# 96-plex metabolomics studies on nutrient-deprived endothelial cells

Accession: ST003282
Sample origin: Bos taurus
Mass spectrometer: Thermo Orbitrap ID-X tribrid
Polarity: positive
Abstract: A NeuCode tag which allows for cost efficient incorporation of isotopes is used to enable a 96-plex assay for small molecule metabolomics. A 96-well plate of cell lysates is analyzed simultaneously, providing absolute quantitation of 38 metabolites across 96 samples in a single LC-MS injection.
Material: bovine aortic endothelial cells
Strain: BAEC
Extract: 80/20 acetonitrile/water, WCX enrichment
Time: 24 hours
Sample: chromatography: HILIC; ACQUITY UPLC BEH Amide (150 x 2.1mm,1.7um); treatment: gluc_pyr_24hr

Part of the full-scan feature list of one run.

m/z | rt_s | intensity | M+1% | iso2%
292.321 | 561 | 1.7e5 | - | -
292.333 | 561 | 1.1e5 | - | -
208.223 | 562 | 1.1e6 | - | -
211.223 | 562 | 6.4e5 | - | -
210.242 | 562 | 5.9e5 | - | -
211.202 | 562 | 1.9e5 | - | -
213.213 | 562 | 1.5e5 | - | -
292.324 | 562 | 2.2e5 | - | -
299.375 | 562 | 1.3e5 | - | -
294.334 | 562 | 1.1e5 | - | -
208.204 | 563 | 1.1e6 | 13 | 19
215.267 | 563 | 6.2e5 | - | -
210.208 | 563 | 4.3e5 | - | -
209.189 | 563 | 3.0e5 | - | -
293.201 | 563 | 1.7e5 | - | -
296.242 | 563 | 1.1e5 | - | -
210.217 | 564 | 2.6e5 | - | -
215.255 | 564 | 2.2e5 | - | -
217.237 | 564 | 1.6e5 | - | -
210.229 | 565 | 9.1e5 | - | -
214.249 | 565 | 3.2e5 | - | -
210.236 | 565 | 3.1e5 | - | -
212.230 | 565 | 2.4e5 | - | -
211.214 | 565 | 2.1e5 | - | -
214.260 | 566 | 6.2e5 | - | -
215.267 | 566 | 4.3e5 | - | -
293.330 | 566 | 1.3e5 | - | -
212.235 | 567 | 1.5e5 | - | -
209.189 | 567 | 1.3e5 | - | -
297.278 | 567 | 2.2e5 | 21 | 28
208.214 | 568 | 3.7e5 | - | -
214.261 | 568 | 2.6e5 | - | -
217.151 | 568 | 2.5e5 | - | -
216.141 | 569 | 3.8e5 | - | -
211.232 | 569 | 1.8e5 | - | -
217.277 | 571 | 6.7e5 | - | -
214.246 | 571 | 6.0e5 | - | -
217.146 | 571 | 1.1e5 | - | -
214.259 | 572 | 9.4e5 | - | -
209.196 | 572 | 7.2e5 | - | -
297.278 | 572 | 1.8e5 | 21 | -
295.288 | 573 | 1.4e5 | - | -
215.263 | 574 | 4.1e5 | - | -
212.251 | 574 | 3.1e5 | 21 | -
213.158 | 574 | 3.1e5 | 11 | -
208.216 | 575 | 1.0e6 | - | -
212.116 | 576 | 6.4e5 | - | -
217.151 | 576 | 2.3e5 | - | -
209.226 | 576 | 1.7e5 | - | -
210.248 | 576 | 1.4e5 | - | -
297.278 | 576 | 1.2e5 | - | -
211.208 | 578 | 4.5e5 | 20 | 5
293.336 | 578 | 1.1e5 | - | -
294.235 | 578 | 1.1e5 | - | -
298.248 | 579 | 2.2e5 | 19 | 34
215.266 | 580 | 1.1e6 | - | -
212.116 | 580 | 8.2e5 | - | -
207.216 | 580 | 1.3e5 | - | -
293.330 | 580 | 1.4e5 | - | -
300.261 | 582 | 6.0e5 | 8 | -
297.242 | 582 | 5.6e5 | - | -
295.240 | 582 | 4.6e5 | - | -
296.236 | 582 | 2.3e5 | 22 | 61
295.217 | 582 | 1.3e5 | - | -
293.220 | 582 | 1.3e5 | - | -
295.237 | 582 | 1.2e5 | - | -
294.214 | 582 | 1.2e5 | - | -
216.141 | 583 | 4.4e5 | - | -
215.144 | 583 | 4.4e5 | 11 | -
211.223 | 583 | 1.7e5 | - | -
300.267 | 583 | 3.7e5 | - | -
296.242 | 583 | 3.4e5 | 9 | 31
294.223 | 583 | 2.7e5 | 11 | 32
297.245 | 583 | 1.8e5 | 33 | 11
297.232 | 583 | 1.1e5 | - | -
217.210 | 584 | 5.5e5 | - | -
217.151 | 584 | 3.2e5 | - | -
210.234 | 584 | 1.6e5 | - | -
211.238 | 584 | 1.5e5 | - | -
210.217 | 584 | 1.3e5 | - | -
211.241 | 584 | 1.2e5 | - | -
294.235 | 584 | 9.8e5 | - | -
295.241 | 584 | 5.7e5 | 20 | 19
299.261 | 584 | 2.1e5 | - | -
299.269 | 584 | 1.5e5 | - | -
214.239 | 585 | 1.2e5 | 26 | 12
212.229 | 585 | 1.2e5 | - | -
299.263 | 585 | 5.2e5 | - | -
296.242 | 585 | 3.4e5 | - | -
300.268 | 585 | 3.3e5 | - | -
296.238 | 585 | 1.1e5 | - | -
214.242 | 586 | 1.3e5 | - | -
300.261 | 586 | 5.0e5 | - | -
293.331 | 586 | 1.5e5 | - | -
296.248 | 586 | 1.2e5 | - | -
215.266 | 587 | 3.0e5 | - | -
207.195 | 587 | 2.0e5 | - | -
207.207 | 587 | 1.2e5 | - | -
207.186 | 588 | 7.9e5 | - | -
217.151 | 588 | 2.0e5 | - | -
207.186 | 591 | 6.2e5 | - | -
292.333 | 593 | 1.3e5 | - | -
215.144 | 594 | 2.2e5 | - | -
293.218 | 596 | 1.3e5 | - | -
208.216 | 597 | 1.3e5 | - | -
214.245 | 597 | 1.3e5 | - | -
296.324 | 597 | 1.2e5 | - | -
213.126 | 598 | 2.8e5 | - | -
212.116 | 599 | 4.6e5 | - | -
209.197 | 601 | 9.2e5 | - | -
216.137 | 601 | 1.1e5 | - | -
292.302 | 601 | 1.4e5 | - | -
294.277 | 602 | 1.9e5 | - | -
238.305 | 603 | 1.5e5 | - | -
293.218 | 604 | 3.3e5 | 19 | -
294.339 | 604 | 2.9e5 | 5 | -
295.343 | 604 | 2.2e5 | - | -
294.312 | 607 | 1.3e5 | - | -
293.330 | 608 | 1.7e5 | - | -
243.233 | 608 | 1.4e5 | - | -
295.343 | 609 | 3.2e5 | - | -
292.327 | 609 | 1.9e5 | - | -
295.351 | 609 | 1.7e5 | - | -
299.131 | 609 | 1.6e5 | 18 | 67
295.320 | 609 | 1.4e5 | - | -
302.306 | 609 | 1.4e5 | - | -
238.305 | 609 | 3.7e5 | 13 | -
245.242 | 609 | 1.9e5 | - | -
292.333 | 610 | 5.3e5 | - | -
294.339 | 610 | 3.5e5 | - | -
294.277 | 610 | 2.1e5 | 19 | 11
292.324 | 610 | 2.0e5 | - | -
296.324 | 611 | 2.8e5 | - | -
293.336 | 611 | 2.8e5 | - | -
293.268 | 611 | 1.7e5 | 29 | -
297.328 | 611 | 1.2e5 | - | -
244.240 | 611 | 1.1e6 | - | -
244.257 | 611 | 2.4e5 | 20 | -
235.239 | 611 | 1.3e5 | 18 | -
294.340 | 612 | 3.4e5 | - | -
292.302 | 612 | 1.8e5 | - | -
302.306 | 612 | 1.7e5 | - | -
294.301 | 612 | 1.7e5 | - | -
298.362 | 612 | 1.5e5 | 21 | -
242.233 | 612 | 8.1e5 | - | -
293.308 | 613 | 2.2e5 | - | -
243.288 | 613 | 1.1e6 | - | -
238.258 | 613 | 2.1e5 | - | -
235.245 | 613 | 1.4e5 | - | -
293.306 | 614 | 1.4e5 | - | -
244.246 | 614 | 4.5e5 | - | -
235.248 | 614 | 3.9e5 | - | -
236.251 | 614 | 3.4e5 | 19 | 25
245.249 | 614 | 2.8e5 | - | -
237.260 | 614 | 1.2e5 | - | -
295.343 | 615 | 3.4e5 | - | -
295.321 | 615 | 2.0e5 | - | -
294.312 | 615 | 1.5e5 | - | -
293.332 | 615 | 1.3e5 | - | -
245.252 | 615 | 3.1e5 | - | -
239.288 | 615 | 1.3e5 | - | -
244.222 | 615 | 1.1e5 | - | -
302.308 | 616 | 2.1e5 | - | -
293.338 | 619 | 2.0e5 | - | -
243.288 | 619 | 1.0e6 | - | -
235.245 | 619 | 1.2e5 | - | -
298.362 | 620 | 3.9e5 | - | -
296.324 | 620 | 3.2e5 | - | -
296.314 | 620 | 3.0e5 | 17 | -
292.302 | 621 | 2.4e5 | - | -
244.246 | 622 | 2.0e5 | - | -
295.352 | 623 | 5.9e5 | - | -
302.307 | 623 | 2.3e5 | - | -
297.328 | 623 | 1.6e5 | - | -
295.288 | 623 | 1.1e5 | - | -
298.362 | 624 | 4.7e5 | - | -
293.307 | 624 | 3.5e5 | - | -
294.312 | 624 | 2.1e5 | - | -
293.306 | 624 | 2.0e5 | - | -
301.258 | 624 | 1.2e5 | - | -
296.314 | 625 | 2.8e5 | - | -
296.292 | 625 | 1.4e5 | 28 | 9
236.251 | 625 | 2.4e5 | - | -
243.233 | 625 | 1.1e5 | - | -
301.275 | 626 | 5.7e5 | - | -
299.249 | 626 | 4.9e5 | - | -
296.324 | 626 | 4.5e5 | - | -
292.302 | 626 | 3.1e5 | - | -
295.288 | 626 | 1.2e5 | - | -
292.327 | 626 | 1.1e5 | - | -
235.249 | 626 | 1.5e5 | - | -
293.308 | 627 | 3.4e5 | - | -
301.259 | 627 | 1.5e5 | 16 | -
302.278 | 628 | 9.0e5 | - | -
300.255 | 628 | 4.9e5 | - | -
295.321 | 628 | 3.0e5 | - | -
296.315 | 628 | 1.6e5 | - | -
301.275 | 630 | 9.0e5 | - | -
299.249 | 630 | 5.1e5 | - | -
292.333 | 630 | 2.2e5 | - | -
